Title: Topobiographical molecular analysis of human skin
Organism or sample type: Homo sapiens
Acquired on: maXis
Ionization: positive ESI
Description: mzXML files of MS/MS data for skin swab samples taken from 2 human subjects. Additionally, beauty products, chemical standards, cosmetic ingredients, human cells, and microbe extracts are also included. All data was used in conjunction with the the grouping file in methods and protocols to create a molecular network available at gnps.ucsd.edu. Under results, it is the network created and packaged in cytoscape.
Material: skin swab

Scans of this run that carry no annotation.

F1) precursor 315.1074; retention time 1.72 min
149.0577 999
177.0896 221
105.0320 147
150.0619 104
178.0914 40
313.1561 34
241.0755 30
151.0366 29
177.0480 28
123.0442 25
265.1522 25
158.9967 24
247.0103 24
287.0068 23

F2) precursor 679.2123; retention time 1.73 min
365.1334 999
337.1016 601
366.1348 312
338.1056 194
401.0963 38
644.3315 32
309.0204 31
614.0278 31
186.9224 29
477.5543 29
259.0848 28
339.0954 28
425.1295 27
191.0659 26

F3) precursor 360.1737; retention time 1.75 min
163.0732 999
105.0317 310
164.0771 102
106.0344 49
151.0317 38
123.0420 35
200.0596 33
267.0398 33
111.8477 31
243.0893 31
315.0752 29
321.0940 29
166.0808 27
177.0824 27

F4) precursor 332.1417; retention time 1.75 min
149.0580 999
105.0323 320
150.0618 183
263.0909 51
107.0393 49
196.0168 45
253.0118 45
137.1346 43
232.1278 43
266.0628 43
106.0359 41
113.0220 41
187.1672 41
275.0656 41

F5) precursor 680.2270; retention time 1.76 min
365.1331 999
337.1041 650
366.1363 223
338.1053 153
367.1432 67
250.0887 31
528.5101 31
222.0023 28
651.5431 28
181.0517 26
233.0768 26
245.2266 26
337.2036 26
338.0366 26

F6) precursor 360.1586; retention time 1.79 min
163.0729 999
105.0318 284
164.0773 119
106.0358 86
181.0453 45
314.1652 34
107.0866 33
259.1584 31
177.0876 28
320.0387 28
197.0117 27
203.0713 27
255.1985 27
205.0850 26

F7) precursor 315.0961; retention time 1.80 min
149.0580 999
105.0322 380
177.0886 316
150.0604 230
313.1600 147
286.0544 53
230.8935 48
257.2320 48
297.0016 48
102.0209 46
129.0481 46
178.0892 46
313.2849 46
233.0404 44

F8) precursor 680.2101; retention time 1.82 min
365.1322 999
337.1008 573
366.1369 163
338.1010 76
105.0318 47
399.2470 32
233.0768 30
564.9608 28
587.4908 27
460.0521 26
290.8018 25
231.9672 23
236.8956 23
295.1031 23

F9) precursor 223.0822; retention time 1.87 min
221.0745 999
97.9674 878
179.0421 848
121.0980 817
201.0930 787
156.9825 756
215.0255 756
193.0442 696
193.8682 696
208.0998 696
129.0188 666
141.9513 636
179.0030 636
101.9507 605

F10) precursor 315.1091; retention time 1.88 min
149.0577 999
105.0321 177
177.0885 162
150.0616 109
313.1608 86
178.0920 57
123.0434 41
295.0245 35
151.0664 30
106.0309 26
267.0846 26
299.1985 26
202.9042 25
247.1138 25

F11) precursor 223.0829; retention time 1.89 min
179.0004 999
141.9547 923
105.0322 871
207.0916 795
221.0794 743
205.1335 692
205.0794 666
97.9722 640
121.0630 640
140.9157 640
146.9741 640
160.9896 615
193.0856 564
215.0190 564

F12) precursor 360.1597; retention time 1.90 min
163.0736 999
105.0320 451
164.0773 192
106.0360 64
273.0447 48
324.0884 46
97.9792 44
167.0713 44
217.0741 43
326.0743 41
172.0391 39
222.1357 39
250.0856 39
184.9840 37

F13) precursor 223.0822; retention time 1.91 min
141.9576 999
207.0980 924
221.0735 749
142.9669 699
165.1239 649
123.1170 624
139.0433 574
130.0415 549
153.9754 549
161.9762 549
165.0853 549
177.0850 549
178.9998 549
207.0515 549

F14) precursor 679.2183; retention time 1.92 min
365.1331 999
337.1018 530
366.1358 199
338.1069 154
367.1375 61
339.1079 49
219.0792 37
676.8332 35
277.0573 34
369.1562 34
520.5461 34
611.7635 34
637.4009 32
233.1071 31

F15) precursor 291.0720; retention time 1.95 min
139.0372 999
123.0423 692
165.0520 390
207.0616 234
147.0426 157
169.0473 116
273.0720 106
161.0578 91
111.0434 87
119.0489 83
140.0392 73
201.1098 67
206.0913 57
124.0470 54

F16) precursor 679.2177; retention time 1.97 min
365.1341 999
337.1016 644
366.1377 210
338.1086 147
339.1076 37
591.1494 35
291.0823 34
163.0712 26
320.0031 26
241.0050 24
337.0503 24
295.0654 23
558.4935 23
147.0729 22

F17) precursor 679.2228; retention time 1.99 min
365.1331 999
337.1028 590
366.1353 225
338.1050 132
336.1785 37
209.0847 33
339.1083 32
147.0464 31
226.0223 28
345.0100 28
423.1150 28
549.5063 28
139.0366 27
226.0492 27

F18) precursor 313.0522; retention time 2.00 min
149.0581 999
105.0321 316
177.0873 159
150.0630 157
131.1639 64
311.1420 64
106.0378 62
174.9827 59
234.9929 59
259.1200 59
311.0789 56
273.0676 54
157.0921 51
182.0375 49

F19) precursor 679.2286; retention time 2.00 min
365.1329 999
337.1026 452
366.1369 180
338.1046 121
367.1378 43
339.1070 16
222.9660 16
311.1559 15
322.0085 13
350.1063 13
379.1005 13
393.0185 13
337.0356 12
406.1329 12

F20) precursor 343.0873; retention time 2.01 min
163.0728 999
105.0313 495
164.0763 136
165.0830 56
109.0375 41
310.1852 36
218.0622 35
255.0523 35
166.0884 32
253.0022 31
257.0311 29
84.8689 28
295.1131 28
291.1612 27

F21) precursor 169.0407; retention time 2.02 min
141.0527 999
109.0251 341
111.0058 241
126.0309 212
125.0548 152
109.0636 136
154.0223 118
139.0379 115
167.1043 100
113.9645 97
127.0329 89
129.0391 89
159.9985 79
118.9417 71

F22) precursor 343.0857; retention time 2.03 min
163.0730 999
105.0318 437
181.0477 147
164.0761 132
106.0361 85
325.0851 70
267.0202 43
137.1322 41
150.9779 41
262.1113 40
127.0481 38
199.0502 38
243.0551 38
301.1377 38

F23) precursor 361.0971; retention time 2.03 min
163.0729 999
105.0314 186
181.0476 186
164.0764 129
325.0905 119
97.0604 65
155.0678 58
177.0850 47
165.0813 43
221.1085 43
248.0053 43
344.1021 43
136.0100 41
149.0251 41

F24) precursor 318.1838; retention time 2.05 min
171.0965 999
149.0574 251
105.0309 223
172.1008 223
177.0878 213
150.0602 143
178.0923 108
200.0973 90
106.0332 85
107.0393 72
287.0979 72
141.0881 69
147.0416 64
276.9980 61

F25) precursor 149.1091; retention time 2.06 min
105.0313 999
106.0345 203
130.0076 170
108.0206 148
139.0316 143
147.1165 137
117.0886 132
124.0099 126
125.0349 126
85.0889 115
110.9769 115
129.0369 115
130.0325 115
99.0765 110

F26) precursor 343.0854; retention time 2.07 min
163.0734 999
105.0317 585
164.0773 141
327.0797 58
171.0983 54
181.0478 52
217.0331 49
195.0549 40
123.0375 37
108.0227 32
119.0524 32
164.0502 32
168.9913 32
258.1353 32

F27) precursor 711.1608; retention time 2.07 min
365.1332 999
366.1355 548
247.0514 163
135.0391 125
231.0537 125
367.1345 110
290.0741 106
409.0865 106
271.0545 103
291.0838 103
289.0692 97
321.1007 94
482.1622 91
100.9934 88

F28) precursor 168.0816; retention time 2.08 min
149.1148 999
141.0526 301
131.1043 234
117.0894 170
150.1185 97
121.0492 79
111.0091 77
132.1037 67
112.0435 61
109.0632 52
151.0757 52
152.0376 44
145.0282 41
166.0987 41

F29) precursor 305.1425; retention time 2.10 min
137.0583 999
122.0338 276
138.0613 244
152.0607 135
94.0391 111
153.0650 99
164.0578 94
181.0625 92
273.1062 92
123.0406 89
197.0788 75
232.0612 70
221.0614 68
244.9684 68

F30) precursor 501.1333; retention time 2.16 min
137.0604 999
178.1210 562
328.1239 541
125.0571 521
140.9865 521
337.0577 521
191.0275 500
241.1095 500
297.0633 479
197.1123 458
201.0056 458
274.0970 458
374.0313 458
406.1049 458

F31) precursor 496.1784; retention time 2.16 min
185.0798 999
347.1305 292
186.0820 258
153.0527 189
125.0591 165
170.0544 134
154.0581 132
251.0948 97
281.0974 97
311.1060 83
200.0006 77
221.0777 75
163.0576 71
263.0878 71

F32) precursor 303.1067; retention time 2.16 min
137.0576 999
273.1091 210
138.0642 129
122.0346 104
197.0546 104
149.0543 72
94.0392 65
127.0549 65
153.0690 62
221.0613 62
151.0562 60
195.0799 60
301.1272 60
213.0883 58

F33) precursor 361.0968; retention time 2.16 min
163.0734 999
181.0473 796
105.0325 398
164.0750 252
140.0442 148
208.0917 145
343.1047 121
191.0703 96
199.0644 94
153.0532 89
325.0869 89
182.0468 87
137.0531 85
185.0790 69

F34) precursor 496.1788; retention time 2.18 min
185.0786 999
153.0526 179
125.0573 156
347.1327 140
186.0818 113
154.0590 105
170.0536 96
281.0992 74
110.0357 60
133.0492 59
432.1352 57
227.0895 54
209.0802 50
311.1095 47

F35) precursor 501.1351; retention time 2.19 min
185.0798 999
262.0954 935
260.0170 902
331.0367 870
334.1004 870
165.0397 838
430.1331 838
289.1430 806
395.0869 806
309.0800 774
167.0636 741
177.0928 741
187.0775 741
154.0940 709

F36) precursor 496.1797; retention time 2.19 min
185.0790 999
153.0519 307
125.0583 222
186.0838 167
263.0933 119
347.1284 116
317.1163 109
170.0518 106
262.1018 95
493.1533 95
209.0388 89
237.0809 85
348.1414 85
139.0363 82

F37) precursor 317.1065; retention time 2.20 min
149.0568 999
177.0896 351
105.0311 324
171.0961 231
150.0622 157
263.0896 151
283.0947 141
247.1264 112
172.0992 109
250.0835 106
183.0949 96
297.1114 90
149.0956 85
148.9572 72

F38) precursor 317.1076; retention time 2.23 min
149.0581 999
209.0786 615
197.0787 490
194.0547 382
281.1007 310
263.0884 266
227.0882 228
105.0329 196
251.0882 190
235.0933 156
177.0886 119
182.0529 85
198.0832 84
185.0785 76

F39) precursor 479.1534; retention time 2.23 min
227.0890 999
209.0786 881
281.0987 875
185.0788 606
194.0551 349
299.1122 347
197.0780 283
317.1202 265
167.0689 252
251.0890 231
311.1104 231
221.0756 226
179.0298 206
263.0899 198

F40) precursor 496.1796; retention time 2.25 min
185.0792 999
281.0996 470
227.0898 360
153.0518 326
299.1093 205
125.0594 171
209.0786 171
347.1323 170
186.0805 153
317.1212 145
115.0370 144
133.0474 99
197.0786 99
195.0604 90

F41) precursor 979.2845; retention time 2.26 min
501.1564 999
502.1529 279
185.0783 145
317.1172 105
737.2283 100
281.0995 91
498.5035 91
737.7381 91
319.1218 71
385.0778 69
499.1624 66
235.0936 64
738.7437 61
137.0601 59

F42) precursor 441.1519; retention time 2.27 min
417.1816 999
208.1372 895
438.6691 861
141.0975 792
165.0371 792
245.0648 792
240.1534 758
305.0282 758
137.0578 724
299.0954 724
409.0874 724
421.3502 724
149.0567 689
239.0578 689

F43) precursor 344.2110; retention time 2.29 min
163.0733 999
105.0325 487
164.0759 147
133.0844 104
327.2031 98
328.2026 89
106.0365 81
341.2610 60
185.0760 56
283.1700 53
249.0993 44
291.1987 41
326.0923 41
247.1326 38

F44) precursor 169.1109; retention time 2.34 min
152.1048 999
134.0947 114
153.1092 110
167.0666 94
128.1048 87
130.0040 83
110.0614 60
124.1121 60
153.0862 58
145.0307 56
97.0487 54
109.0637 54
147.0706 54
151.0660 54

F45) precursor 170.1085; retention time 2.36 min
152.1055 999
153.1086 106
151.0375 59
135.0766 50
107.0846 49
130.0008 41
153.0881 41
112.0855 33
156.1081 33
91.0531 32
134.0983 31
116.9704 30
147.0417 30
152.9510 30

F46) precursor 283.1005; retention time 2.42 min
259.0680 999
265.1382 803
281.0913 803
281.1349 783
107.0866 705
267.1439 685
165.1664 607
103.0612 529
229.0755 529
155.0690 509
196.1060 509
249.1810 509
264.0302 489
115.0325 470

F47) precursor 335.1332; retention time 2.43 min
149.0574 999
150.0607 817
151.0631 490
193.1382 381
317.1350 327
287.0778 263
333.0910 263
107.0373 254
259.0515 254
333.1563 254
189.0815 245
106.0333 227
245.1520 227
271.1787 227

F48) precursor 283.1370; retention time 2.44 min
281.1328 999
265.1343 711
223.1315 537
125.0549 474
243.2260 387
245.0338 362
114.1068 337
199.9754 337
133.0997 325
141.0928 312
143.1454 312
265.2463 300
187.0993 287
196.0225 287

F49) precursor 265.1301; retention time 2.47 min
193.0821 999
189.0877 923
159.1166 860
194.0883 657
251.0789 619
158.9968 581
248.1339 518
111.0435 506
161.0929 506
105.0697 493
160.0791 493
263.1103 442
187.1084 430
211.1080 405

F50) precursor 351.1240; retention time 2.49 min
280.1106 999
275.0526 899
204.0558 832
325.9776 832
349.1514 832
137.0625 799
313.1022 799
349.2288 799
105.0321 766
107.0476 766
130.0484 766
163.0713 766
183.2037 766
194.9939 766

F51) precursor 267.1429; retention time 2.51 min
265.1388 999
265.1037 837
184.0577 783
261.0858 783
249.1436 756
117.0026 729
245.0804 729
171.1173 675
225.1685 675
96.0387 648
202.1093 648
218.0566 648
235.0846 648
265.0795 621

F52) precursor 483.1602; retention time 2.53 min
137.0573 999
315.1187 812
297.1064 434
285.1077 269
221.0575 241
309.1115 241
316.1216 209
421.1564 203
327.1171 198
337.1015 192
250.0700 187
215.0168 165
153.0641 159
265.0861 159

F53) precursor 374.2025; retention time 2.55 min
321.1699 999
145.0655 688
233.1191 539
147.0453 466
189.0925 457
322.1768 255
277.1429 172
234.1207 155
323.1787 126
101.0393 119
190.0927 119
329.0969 119
123.0442 109
99.0272 96

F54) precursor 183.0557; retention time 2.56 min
123.0422 999
155.0686 720
140.0442 312
95.0488 262
124.0453 82
181.0475 66
156.0718 64
125.0229 50
96.0515 48
109.0604 47
153.0493 47
159.0469 45
107.0825 41
173.0805 41

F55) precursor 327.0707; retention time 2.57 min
189.0522 999
175.0361 985
285.2744 957
205.0468 842
177.0538 728
163.0365 642
286.2784 600
182.0590 528
147.0416 485
325.1249 485
325.1588 485
119.0871 400
309.0713 400
236.1373 385

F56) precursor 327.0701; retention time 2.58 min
175.0354 999
147.0425 364
325.1553 298
285.2751 287
164.0374 204
121.0334 199
205.0447 193
163.0396 171
171.0600 155
117.0865 149
167.1432 144
120.9646 138
225.1057 138
123.1148 133

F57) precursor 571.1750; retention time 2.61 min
181.0467 999
325.0878 204
182.0491 196
365.1352 178
569.1996 174
355.1354 163
319.1155 159
253.1003 144
199.0579 118
241.0998 118
319.0153 115
338.1115 111
401.1402 111
337.1082 107

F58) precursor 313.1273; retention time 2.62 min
149.0580 999
105.0322 313
177.0870 151
311.1458 135
155.0638 98
277.1157 87
165.0637 80
150.0585 75
246.0399 64
108.0206 62
196.1922 60
269.0872 60
107.0825 58
127.0369 58

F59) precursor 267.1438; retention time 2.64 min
249.1096 999
265.1374 284
250.1143 223
207.0976 151
187.0738 91
205.0857 91
219.0997 91
115.0536 80
208.1029 65
237.1101 52
141.0700 49
128.0630 45
105.0301 44
231.0937 41

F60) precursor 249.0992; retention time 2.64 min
141.0684 999
115.0529 847
187.0752 605
159.0804 496
219.0992 418
199.0718 399
231.0995 399
128.0597 381
204.0745 375
155.0548 357
117.0646 345
129.0665 339
160.0798 327
217.0819 315

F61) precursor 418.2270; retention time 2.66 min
365.1958 999
147.0453 848
191.0717 479
189.0903 407
366.1966 339
249.1102 305
367.1970 268
103.0201 253
145.0654 253
235.0989 241
99.0250 196
387.1470 189
321.1690 158
277.1436 155

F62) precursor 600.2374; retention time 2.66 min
249.1091 999
267.1201 535
251.1227 170
250.1113 153
187.0732 140
268.1254 106
204.0802 101
219.0963 70
178.0626 69
261.1092 59
216.0762 58
233.1071 58
171.0731 53
193.0807 51

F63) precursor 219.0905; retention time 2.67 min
201.0886 999
189.0882 913
159.0795 802
174.0647 489
157.0619 469
127.0503 409
131.0843 343
191.1043 328
128.0600 287
115.0513 282
169.0610 282
144.0568 247
141.0681 237
155.0560 222

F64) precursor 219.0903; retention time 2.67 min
189.0891 999
201.0887 532
159.0781 356
105.0317 309
131.0827 227
137.0578 214
191.1058 210
139.0504 201
211.0760 197
141.0651 193
187.0723 189
188.0808 180
129.0697 167
217.1024 159

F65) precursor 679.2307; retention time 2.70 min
365.1337 999
337.1010 609
366.1352 268
338.1049 126
339.1086 45
219.1029 34
431.1770 34
525.2337 32
529.1733 32
339.1355 31
199.0206 30
313.0775 29
505.1219 29
275.1151 27

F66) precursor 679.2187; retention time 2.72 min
365.1330 999
337.1029 454
366.1367 240
338.1084 161
367.1348 108
390.1233 42
313.1598 41
334.1623 41
339.1794 32
335.1460 31
381.1903 31
442.0236 31
409.1439 30
223.1295 27

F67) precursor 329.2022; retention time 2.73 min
149.0564 999
175.1175 275
327.2087 244
105.0308 147
158.0911 104
327.0715 104
294.1839 97
251.1797 90
270.1566 88
279.1264 85
312.1913 69
163.0738 66
261.0793 66
141.1117 64

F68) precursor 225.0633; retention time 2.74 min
207.0635 999
175.0367 514
147.0423 152
208.0666 149
119.0476 96
192.0387 85
176.0408 61
149.0938 59
191.1389 57
149.0193 50
151.1112 50
132.0200 42
209.1539 41
163.0397 40

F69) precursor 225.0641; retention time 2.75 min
207.0634 999
175.0366 701
105.0316 199
176.0403 195
147.0402 151
192.0418 151
208.0657 151
164.0425 107
141.0881 92
119.0485 84
123.0768 82
109.0987 78
149.0235 76
110.0656 65

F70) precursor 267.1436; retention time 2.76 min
265.1389 999
265.1014 369
189.1252 164
199.1192 138
109.0584 133
155.0654 133
207.1415 133
187.0421 128
191.1044 128
115.0525 123
166.0706 123
129.0888 118
195.0549 118
156.0846 113

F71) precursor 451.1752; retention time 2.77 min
347.1483 999
421.1824 503
329.1369 383
348.1527 306
155.0672 254
167.0658 222
193.0827 141
303.1108 141
349.1484 129
309.1148 121
236.0853 113
241.0965 113
253.1446 113
121.0718 105

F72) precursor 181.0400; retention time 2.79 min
153.0516 999
123.0076 789
138.0302 675
110.0328 500
105.0671 438
171.0640 421
155.0628 333
121.0642 324
166.0270 254
119.0523 245
95.9764 228
95.0515 219
125.0561 210
179.0350 210

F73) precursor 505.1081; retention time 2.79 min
181.0488 999
502.1234 717
255.0097 450
291.0379 358
360.0756 320
503.1255 297
345.0951 259
182.0573 236
195.1771 221
502.0611 213
394.0876 206
256.0918 191
344.1392 191
412.1815 191

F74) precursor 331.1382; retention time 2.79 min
149.0579 999
105.0325 285
287.1257 273
151.0744 172
227.1081 164
137.0572 125
150.0592 123
131.0456 121
167.0833 91
163.0755 87
228.1075 87
255.0972 87
178.0765 83
152.0744 79

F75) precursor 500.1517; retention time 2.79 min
181.0479 999
343.0986 293
199.0575 114
182.0501 77
325.0920 69
153.0511 57
291.0351 47
140.0432 46
283.0751 44
139.0386 43
344.1042 42
237.0044 37
123.0434 33
418.1039 30

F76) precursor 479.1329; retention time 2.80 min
181.0464 999
231.0618 206
283.0819 129
153.0543 117
182.0510 112
343.1015 100
325.0933 95
271.0804 91
279.1367 83
137.0570 78
295.0757 76
140.0473 74
133.0721 72
138.0311 64

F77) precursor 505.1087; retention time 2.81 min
209.1503 999
181.0449 471
151.1100 322
265.1409 289
291.0440 272
137.0950 248
345.1298 231
463.7997 223
348.1155 207
401.1841 198
502.5959 198
503.1086 198
109.0584 190
199.0907 190

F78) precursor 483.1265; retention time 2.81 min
181.0472 999
182.0538 254
343.0996 155
183.0987 130
481.2352 130
305.1338 127
283.1476 117
231.0658 110
153.0537 106
204.0785 106
381.1242 106
183.0281 103
298.2193 96
325.0902 93

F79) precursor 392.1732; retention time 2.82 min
260.1480 999
160.0563 240
261.1498 175
172.0602 121
251.0472 105
253.0514 94
295.2570 86
149.0215 81
189.0639 81
341.6763 81
313.0776 78
347.1497 70
124.0896 67
212.0912 65

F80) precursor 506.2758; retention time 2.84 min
453.2486 999
147.0447 706
191.0710 345
454.2498 340
235.0968 164
411.2017 156
279.1271 150
103.0199 149
455.2476 113
189.0938 106
213.1842 103
412.2036 90
192.0741 72
365.1946 72

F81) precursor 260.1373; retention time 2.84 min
160.0600 999
172.0600 888
188.0547 644
119.0330 500
135.0495 399
227.1232 366
179.0670 333
113.0981 300
107.0475 289
173.0624 266
201.0846 266
145.0487 255
207.1353 255
227.1627 255

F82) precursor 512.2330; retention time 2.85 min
181.0480 999
343.0959 378
267.1602 196
301.1000 167
199.0593 158
337.1276 158
250.1014 134
414.0972 129
319.0935 120
325.0910 120
493.0499 120
493.2459 120
107.0496 115
145.0474 115

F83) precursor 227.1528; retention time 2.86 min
209.1524 999
151.1097 928
109.0987 628
123.0769 533
127.1099 525
191.1416 498
173.1295 340
207.1345 340
149.1320 312
105.0692 269
169.1188 253
121.0989 249
99.0441 225
119.0852 225

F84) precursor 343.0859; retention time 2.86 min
163.0735 999
105.0320 348
181.0486 246
164.0786 169
106.0328 134
325.0895 109
341.2591 61
241.0478 43
241.1034 43
301.2345 42
290.0667 40
309.1884 39
341.1876 39
102.0913 37

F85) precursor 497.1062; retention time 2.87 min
181.0483 999
337.1018 395
343.1004 216
325.0906 205
199.0576 137
182.0513 106
495.1824 101
338.1007 79
344.1012 75
153.0520 54
151.0389 49
326.0934 48
378.6713 44
240.1073 39

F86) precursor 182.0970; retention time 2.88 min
163.1314 999
107.0687 156
154.0734 86
164.1342 77
129.0193 32
145.0149 28
131.0349 26
163.0250 22
100.9877 19
165.1377 15
165.0399 14
175.0631 13
157.0488 13
119.0012 13

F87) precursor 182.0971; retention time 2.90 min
163.1309 999
164.1343 68
107.0680 67
154.0727 39
163.0261 20
101.0953 16
149.0451 15
108.0711 14
155.0728 12
145.0155 12
131.0375 11
113.0278 11
165.0882 10

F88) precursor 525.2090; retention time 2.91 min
365.1332 999
137.0578 880
327.1564 719
295.1304 358
345.1707 347
163.0732 299
138.0608 234
267.1481 223
366.1384 206
328.1594 178
103.0525 155
181.0455 133
147.0766 124
296.1357 121

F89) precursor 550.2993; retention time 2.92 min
497.2752 999
498.2774 447
147.0468 416
103.0174 250
279.1277 245
235.0977 223
191.0702 179
499.2701 166
119.0134 159
189.0925 129
101.0408 116
285.1188 109
99.0266 86
117.0876 84

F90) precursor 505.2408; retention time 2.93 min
211.1667 999
175.1465 207
267.1583 194
193.1558 115
135.1144 110
212.1722 107
373.2187 94
107.0854 76
151.1429 76
503.1474 73
359.1405 71
151.1075 68
158.0755 68
356.1401 68

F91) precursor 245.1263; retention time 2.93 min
171.1000 999
125.0942 829
189.1098 602
227.1253 506
97.1007 222
153.0887 160
107.0832 117
143.1043 114
190.1134 110
228.1294 97
126.0974 87
127.0975 76
111.0774 65
219.0878 59
